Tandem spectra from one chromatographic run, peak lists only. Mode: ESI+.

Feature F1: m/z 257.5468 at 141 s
```text
80.042:0.14
107.084:0.13
121.034:0.18
140.028:0.15
143.089:0.14
157.098:0.13
158.074:0.19
159.821:0.14
173.011:0.22
177.007:0.16
177.981:0.12
178.018:0.14
179.031:0.29
188.049:0.15
189.052:0.52
189.124:0.20
191.070:0.15
195.022:0.19
196.030:0.12
206.024:0.16
210.967:0.15
217.025:0.13
217.047:0.23
225.070:0.18
227.070:0.40
229.047:0.49
230.058:0.13
241.078:0.14
243.021:0.21
245.038:0.20
245.071:0.17
245.197:0.16
246.039:0.25
252.965:0.25
254.049:1.00
255.040:0.19
```

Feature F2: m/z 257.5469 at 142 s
```text
109.030:0.14
116.980:0.10
127.034:0.15
134.999:0.12
147.050:0.11
151.104:0.14
157.001:0.15
160.036:0.14
161.054:0.11
170.049:0.10
171.081:0.12
188.025:0.11
189.057:0.37
189.208:0.12
195.014:0.11
199.075:0.12
202.085:0.14
203.073:0.25
205.050:0.38
211.024:0.10
215.091:0.12
227.069:0.12
228.028:0.25
229.049:0.79
231.105:0.12
232.113:0.11
234.941:0.24
235.958:0.19
236.043:0.16
244.078:0.17
245.039:0.21
246.122:0.12
247.088:0.13
252.950:0.19
253.962:0.12
254.045:1.00
```

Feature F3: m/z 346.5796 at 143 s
```text
85.031:0.13
86.031:0.10
98.981:0.07
99.041:0.07
105.068:0.09
124.996:0.07
126.063:0.06
145.016:0.06
158.997:0.07
163.062:0.07
177.040:0.07
182.968:0.07
201.104:0.08
203.025:0.08
219.017:0.08
226.085:0.07
233.075:0.08
235.100:0.06
236.966:0.08
247.053:0.07
255.131:0.09
260.089:0.06
287.056:1.00
288.061:0.17
289.137:0.08
290.088:0.08
291.029:0.07
297.027:0.07
300.124:0.06
310.019:0.06
314.108:0.14
322.988:0.06
326.056:0.31
333.213:0.06
335.070:0.11
338.413:0.08
```

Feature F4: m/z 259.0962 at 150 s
```text
130.066:0.04
147.039:0.04
158.062:0.04
171.043:0.04
172.072:0.03
177.010:0.03
188.069:0.20
189.049:0.07
190.058:0.04
198.068:0.03
198.142:0.04
201.017:0.03
201.055:0.12
203.073:0.03
205.049:0.11
208.997:0.03
217.053:0.03
217.081:0.04
218.054:0.03
227.071:0.12
228.080:0.04
229.052:0.30
234.912:0.04
234.948:0.06
236.923:0.03
237.072:0.04
238.079:0.10
239.080:0.04
242.115:0.08
243.067:0.04
244.095:0.04
245.041:0.04
250.106:0.04
252.949:0.05
254.958:0.03
259.093:1.00
```

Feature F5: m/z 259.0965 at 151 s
```text
85.026:0.03
121.027:0.03
130.064:0.07
168.968:0.03
173.057:0.05
179.046:0.03
184.069:0.03
187.076:0.03
188.070:0.24
189.055:0.12
198.935:0.03
202.023:0.04
202.086:0.03
203.069:0.03
205.052:0.12
213.048:0.04
214.933:0.03
215.038:0.04
215.120:0.04
216.085:0.05
216.927:0.05
217.048:0.06
229.051:0.16
231.049:0.04
234.064:0.03
234.940:0.12
235.227:0.03
235.936:0.03
237.078:0.03
242.119:0.14
244.069:0.05
246.079:0.03
247.096:0.04
252.952:0.08
253.943:0.03
259.098:1.00
```

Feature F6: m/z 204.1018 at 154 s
```text
77.038:0.05
83.049:0.08
94.066:0.40
105.070:0.08
111.043:1.00
112.042:0.06
142.969:0.05
143.089:0.05
158.002:0.09
158.102:0.06
161.017:0.07
161.063:0.05
163.999:0.05
177.006:0.10
186.974:0.05
191.019:0.05
197.012:0.05
204.100:0.80
```

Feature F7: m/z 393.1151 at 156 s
```text
85.018:0.03
123.122:0.05
127.019:0.05
127.039:0.04
137.059:0.07
138.062:0.04
147.047:0.04
149.022:0.05
149.060:0.05
159.108:0.04
167.141:0.04
168.033:0.03
177.017:0.05
178.042:0.04
187.048:0.05
216.064:0.05
230.832:0.04
234.113:0.04
237.041:0.07
266.128:0.04
274.157:0.03
281.008:0.05
291.082:0.05
325.131:0.03
335.021:0.04
349.123:0.18
352.070:0.04
354.875:0.04
367.099:0.06
370.047:0.05
370.203:0.04
374.884:0.04
382.166:0.04
391.010:0.03
391.251:0.06
393.118:1.00
```

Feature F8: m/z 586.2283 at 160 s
```text
90.052:0.07
111.079:0.09
147.046:0.07
175.043:0.09
177.053:0.31
178.057:0.07
199.031:0.19
207.064:0.24
208.073:0.13
217.067:0.11
218.119:0.49
219.116:0.13
231.182:0.07
234.134:0.08
257.047:0.08
258.086:0.11
271.065:0.28
289.999:0.10
300.112:0.11
317.129:0.08
337.105:0.10
345.031:0.07
380.172:0.86
409.070:0.17
410.074:0.15
433.100:0.09
455.089:0.08
492.122:0.07
537.131:0.08
544.189:0.11
549.263:0.07
579.167:0.22
583.194:0.08
583.345:0.10
584.223:0.15
586.228:1.00
```

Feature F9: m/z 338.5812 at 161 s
```text
79.056:0.07
86.096:0.07
131.034:0.07
137.043:0.05
145.024:0.07
151.087:0.07
161.009:0.09
167.004:0.06
177.006:0.06
179.023:0.05
190.952:0.06
195.065:0.06
201.016:0.06
203.032:0.07
219.018:0.11
220.007:0.06
226.990:0.06
234.978:0.09
237.028:0.11
238.118:0.08
252.981:0.06
256.034:0.06
271.062:1.00
272.064:0.11
285.042:0.07
288.980:0.06
291.012:0.06
299.089:0.07
301.000:0.07
309.095:0.08
312.115:0.06
318.068:0.23
323.114:0.07
327.069:0.30
329.051:0.10
337.065:0.12
```

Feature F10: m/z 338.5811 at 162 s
```text
85.029:0.09
111.048:0.22
139.081:0.12
140.983:0.09
159.081:0.09
166.051:0.08
173.005:0.09
177.004:0.09
189.002:0.10
195.018:0.10
200.998:0.09
202.987:0.13
203.023:0.15
208.108:0.12
232.812:0.12
237.054:0.09
248.084:0.12
248.182:0.11
253.001:0.10
261.105:0.10
267.299:0.08
271.058:1.00
272.066:0.10
282.039:0.09
285.064:0.09
290.126:0.10
291.017:0.10
300.102:0.09
303.018:0.09
309.019:0.11
311.061:0.09
316.099:0.12
318.071:0.10
327.072:0.21
336.939:0.09
337.039:0.14
```

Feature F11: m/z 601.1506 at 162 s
```text
176.045:0.04
177.058:0.08
271.059:0.97
272.064:0.13
293.034:0.05
309.003:0.05
331.099:0.09
337.118:0.04
345.028:0.25
363.038:0.31
433.112:0.16
471.058:0.06
579.168:0.16
580.159:0.05
598.132:0.09
598.632:0.07
599.154:0.04
601.156:1.00
```

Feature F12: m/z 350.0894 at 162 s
```text
143.004:0.05
177.006:0.05
189.004:0.04
237.025:0.06
271.060:1.00
272.064:0.11
309.059:0.05
318.067:0.30
327.074:0.20
341.072:0.15
```

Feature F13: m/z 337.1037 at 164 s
```text
81.067:0.04
83.048:0.04
97.030:0.03
115.043:0.03
116.987:0.04
145.028:0.03
149.063:0.08
174.968:0.04
175.035:0.03
176.044:0.04
178.058:0.03
179.077:0.03
180.142:0.03
194.065:0.04
202.872:0.04
207.068:0.03
213.099:0.04
215.053:0.03
232.066:0.04
237.031:0.04
240.970:0.03
243.118:0.04
251.008:0.04
252.087:0.04
253.106:0.03
290.025:0.04
291.067:0.03
294.124:0.04
294.917:0.04
305.075:0.07
310.899:0.05
312.926:0.07
314.919:0.04
318.047:0.03
329.054:0.06
337.104:1.00
```

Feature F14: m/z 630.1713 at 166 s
```text
85.028:0.15
129.054:0.10
147.066:0.06
153.018:0.18
177.054:0.14
301.074:0.04
303.086:1.00
304.088:0.19
325.074:0.05
331.064:0.05
331.098:0.06
341.038:0.04
359.038:0.07
377.053:0.14
378.056:0.04
395.066:0.18
449.146:0.15
450.147:0.04
465.138:0.13
476.117:0.28
477.116:0.04
611.197:0.14
630.174:0.65
```

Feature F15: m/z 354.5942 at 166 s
```text
97.063:0.08
111.011:0.08
129.056:0.15
142.999:0.08
146.993:0.08
147.119:0.08
153.015:0.25
176.049:0.09
177.050:0.30
179.034:0.09
185.029:0.08
201.050:0.18
202.010:0.11
202.986:0.10
208.046:0.09
219.041:0.08
222.068:0.07
223.110:0.09
233.021:0.13
234.991:0.15
237.029:0.27
253.056:0.07
267.069:0.11
286.053:0.10
288.110:0.14
301.073:0.10
303.086:0.61
304.097:0.15
324.983:0.08
325.077:0.50
325.166:0.12
334.083:1.00
335.083:0.09
343.088:0.76
344.090:0.13
351.077:0.07
```

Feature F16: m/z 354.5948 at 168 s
```text
91.037:0.07
97.030:0.10
119.086:0.08
129.039:0.06
129.054:0.12
140.989:0.11
149.014:0.07
153.018:0.38
173.021:0.09
177.051:0.15
195.034:0.07
197.045:0.07
201.008:0.10
201.056:0.10
203.023:0.19
204.028:0.06
205.045:0.14
217.999:0.07
228.022:0.12
235.981:0.07
238.031:0.09
243.044:0.07
261.054:0.09
262.254:0.07
285.097:0.07
298.021:0.09
303.088:0.25
304.093:0.11
311.997:0.07
325.080:0.42
326.014:0.08
327.822:0.12
334.080:0.25
336.075:0.07
343.053:0.07
343.087:1.00
```

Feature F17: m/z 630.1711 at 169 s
```text
85.027:0.12
129.054:0.08
147.066:0.06
153.018:0.19
177.054:0.12
207.063:0.06
301.070:0.19
302.072:0.05
303.086:1.00
304.090:0.22
325.074:0.05
331.102:0.15
345.094:0.06
359.043:0.05
375.038:0.04
377.055:0.17
393.050:0.06
395.065:0.09
431.133:0.05
449.144:0.15
450.146:0.09
463.126:0.07
465.137:0.16
466.151:0.05
475.111:0.04
476.115:0.33
483.106:0.05
609.170:0.07
611.195:0.12
628.163:0.04
630.171:0.54
```

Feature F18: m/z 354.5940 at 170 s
```text
98.975:0.14
110.974:0.14
127.038:0.10
137.056:0.08
140.983:0.12
152.960:0.09
155.003:0.09
157.097:0.10
158.973:0.08
161.056:0.08
167.070:0.21
176.958:0.08
187.053:0.11
190.098:0.09
201.051:0.09
229.084:0.09
237.026:0.19
258.055:0.20
263.061:0.19
271.061:0.10
281.122:0.11
286.047:0.27
301.071:1.00
302.070:0.41
303.010:0.10
303.089:0.33
305.017:0.09
310.203:0.10
324.072:0.15
325.093:0.15
333.061:0.22
342.089:0.13
343.090:0.14
345.008:0.11
346.100:0.11
353.078:0.10
```

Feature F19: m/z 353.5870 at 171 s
```text
99.977:0.06
127.034:0.07
134.995:0.06
142.999:0.11
145.050:0.07
153.071:0.08
172.027:0.08
176.981:0.07
177.061:0.13
179.023:0.08
185.013:0.10
201.010:0.06
202.005:0.06
219.022:0.13
219.057:0.06
221.033:0.13
225.035:0.07
237.030:0.16
253.096:0.06
258.053:0.12
273.103:0.08
276.122:0.07
286.046:0.09
291.020:0.11
296.056:0.07
301.068:1.00
302.077:0.06
307.049:0.06
323.207:0.06
324.070:0.14
330.097:0.07
333.075:0.10
334.077:0.07
342.076:0.11
347.050:0.07
349.008:0.09
```

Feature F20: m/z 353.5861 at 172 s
```text
81.073:0.14
119.087:0.17
125.022:0.15
158.992:0.12
161.013:0.12
163.149:0.12
176.985:0.12
177.127:0.15
184.985:0.14
202.988:0.13
203.025:0.20
204.026:0.13
204.999:0.12
245.100:0.16
258.051:0.30
260.026:0.15
260.061:0.20
268.172:0.14
275.073:0.19
286.046:0.44
288.133:0.19
294.091:0.18
300.987:0.14
301.069:1.00
314.110:0.17
320.074:0.18
324.076:0.14
324.139:0.17
329.043:0.13
329.309:0.16
329.650:0.16
331.231:0.13
333.069:0.59
334.078:0.18
337.097:0.18
342.099:0.20
```

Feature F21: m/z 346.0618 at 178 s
```text
87.007:0.51
105.023:0.43
118.927:0.49
120.044:0.57
125.054:0.44
132.959:0.44
143.003:0.52
154.100:0.44
158.108:0.41
175.019:0.40
175.042:0.43
177.006:0.46
179.027:0.44
195.016:0.54
195.065:0.71
205.120:0.65
207.074:0.46
217.031:0.41
234.101:0.41
241.034:0.54
254.135:0.43
255.725:0.60
257.051:0.41
259.036:0.59
282.021:0.51
283.001:0.46
294.049:0.43
301.064:1.00
302.038:0.49
304.082:0.54
308.318:0.56
316.981:0.44
324.107:0.54
332.048:0.65
335.132:0.57
336.152:0.54
```

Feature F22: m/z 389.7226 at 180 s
```text
85.029:0.15
86.092:0.16
115.106:0.11
128.059:0.14
130.070:0.23
141.103:0.17
149.097:0.11
161.098:0.13
165.089:0.16
168.087:0.13
169.077:0.12
177.054:0.27
195.112:0.13
208.116:0.11
212.143:0.11
213.045:0.11
220.041:0.14
254.168:0.14
297.051:0.11
297.680:0.11
303.092:0.14
309.143:0.13
328.883:0.11
340.209:0.31
340.728:0.15
351.180:0.14
354.206:0.19
354.703:0.13
358.034:0.11
365.255:0.11
371.106:0.12
375.212:0.12
375.714:0.20
376.230:0.23
379.156:0.11
389.717:1.00
```

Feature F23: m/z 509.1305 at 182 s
```text
85.027:0.05
131.083:0.04
145.050:0.05
159.093:0.05
161.057:0.06
175.037:0.28
176.043:0.06
177.055:0.12
199.130:0.05
207.065:0.60
208.068:0.10
251.072:0.05
259.126:0.05
269.035:0.05
271.105:0.06
307.129:0.07
325.075:0.05
359.037:0.10
359.071:0.05
369.200:0.06
377.061:0.14
377.204:0.05
395.065:0.19
396.064:0.06
411.218:0.05
427.211:0.10
436.102:0.06
456.211:0.05
473.219:0.10
474.220:0.06
492.813:0.05
494.179:0.22
495.177:0.06
495.211:0.06
503.089:0.06
509.134:1.00
```

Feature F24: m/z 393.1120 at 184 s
```text
79.914:0.14
106.037:0.10
126.170:0.14
127.033:0.11
145.049:0.18
147.026:0.11
149.021:0.12
178.054:0.10
187.036:0.10
187.059:0.20
201.052:0.10
205.104:0.13
206.109:0.15
212.988:0.11
213.042:0.12
219.106:0.17
231.055:0.22
246.095:0.14
267.001:0.16
280.140:0.10
285.857:0.11
289.071:0.10
291.064:0.09
307.076:1.00
318.282:0.14
326.118:0.13
343.089:0.11
359.077:0.14
361.104:0.10
365.101:0.11
375.096:0.13
376.675:0.10
382.663:0.11
383.112:0.13
391.120:0.11
393.113:0.95
```

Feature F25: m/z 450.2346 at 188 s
```text
93.069:0.19
107.082:0.07
109.030:0.05
119.086:0.05
121.099:0.57
122.106:0.08
125.062:0.05
133.101:0.05
136.090:0.04
145.049:0.08
149.095:0.40
163.075:0.04
164.067:0.04
167.105:0.31
271.077:0.05
275.124:0.06
283.086:0.04
283.160:0.09
284.738:0.05
293.137:0.09
301.090:0.06
311.152:1.00
312.153:0.22
325.106:0.04
326.145:0.05
329.161:0.12
330.159:0.05
333.104:0.05
351.113:0.05
369.156:0.18
434.122:0.06
434.172:0.11
434.678:0.08
435.177:0.07
447.861:0.04
```

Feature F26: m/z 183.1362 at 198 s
```text
97.969:0.08
131.976:0.11
141.005:0.11
141.956:0.12
156.090:0.11
159.967:0.23
162.008:0.10
167.084:0.12
168.042:0.15
170.044:0.13
177.978:0.16
178.978:0.07
179.047:0.15
183.134:1.00
```

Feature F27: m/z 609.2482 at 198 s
```text
175.038:0.16
207.065:1.00
208.066:0.07
301.072:0.11
303.082:0.05
351.108:0.09
369.118:0.15
```

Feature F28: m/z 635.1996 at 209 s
```text
127.040:0.13
195.033:0.13
207.113:0.13
237.082:0.13
263.056:0.11
280.065:0.11
300.011:0.13
319.124:0.14
331.080:0.14
337.105:0.11
365.094:0.13
367.154:0.14
371.158:0.21
375.189:0.12
387.152:0.17
389.165:0.23
392.120:0.11
403.183:0.13
423.171:0.12
425.150:0.14
441.189:0.15
455.178:0.11
467.173:0.40
483.207:0.15
485.182:1.00
486.128:0.11
486.186:0.29
503.201:0.16
589.183:0.12
589.372:0.15
607.205:0.22
614.301:0.12
617.192:0.23
632.336:0.37
633.339:0.32
635.199:0.99
```

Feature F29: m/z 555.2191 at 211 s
```text
81.037:0.06
127.032:0.06
151.068:0.06
153.130:0.06
177.060:0.10
177.091:0.09
190.131:0.06
207.068:0.17
208.060:0.06
215.032:0.06
237.025:0.06
255.136:0.06
273.152:0.07
287.128:0.08
291.151:0.11
304.080:0.20
305.086:0.09
305.150:0.08
306.141:0.06
313.090:0.06
385.118:0.07
393.047:0.06
395.072:0.06
399.182:0.06
433.387:0.06
451.207:0.14
459.190:0.14
476.242:0.08
477.175:0.07
487.184:0.06
511.233:0.11
512.219:0.08
526.998:0.06
552.131:0.07
553.145:0.07
555.223:1.00
```

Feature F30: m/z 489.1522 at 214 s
```text
137.059:0.12
145.027:0.69
149.052:0.11
152.060:0.10
165.093:0.17
175.130:0.14
177.053:1.00
177.960:0.12
196.081:0.11
208.024:0.13
215.078:0.12
222.092:0.11
223.058:0.11
231.057:0.13
242.082:0.84
243.104:0.13
270.032:0.14
317.061:0.16
326.082:0.14
335.101:0.13
357.137:0.12
359.047:0.13
368.881:0.14
375.084:0.13
377.073:0.11
397.149:0.14
408.133:0.16
428.859:0.13
430.831:0.11
438.992:0.13
450.223:0.11
453.094:0.12
464.875:0.30
480.150:0.63
482.150:0.13
487.201:0.15
```

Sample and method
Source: Citrus sinensis
Acquired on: maXis 4G
Preparation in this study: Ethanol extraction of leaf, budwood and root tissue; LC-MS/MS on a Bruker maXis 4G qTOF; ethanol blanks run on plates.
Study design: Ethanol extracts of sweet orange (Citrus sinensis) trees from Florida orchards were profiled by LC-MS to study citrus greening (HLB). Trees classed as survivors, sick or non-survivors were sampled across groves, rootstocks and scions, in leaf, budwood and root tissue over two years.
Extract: ethanol
Material: Leaf
Strain: Hamlin scion
Dataset: UCR citrus survivor study orchard samples 2016 2017
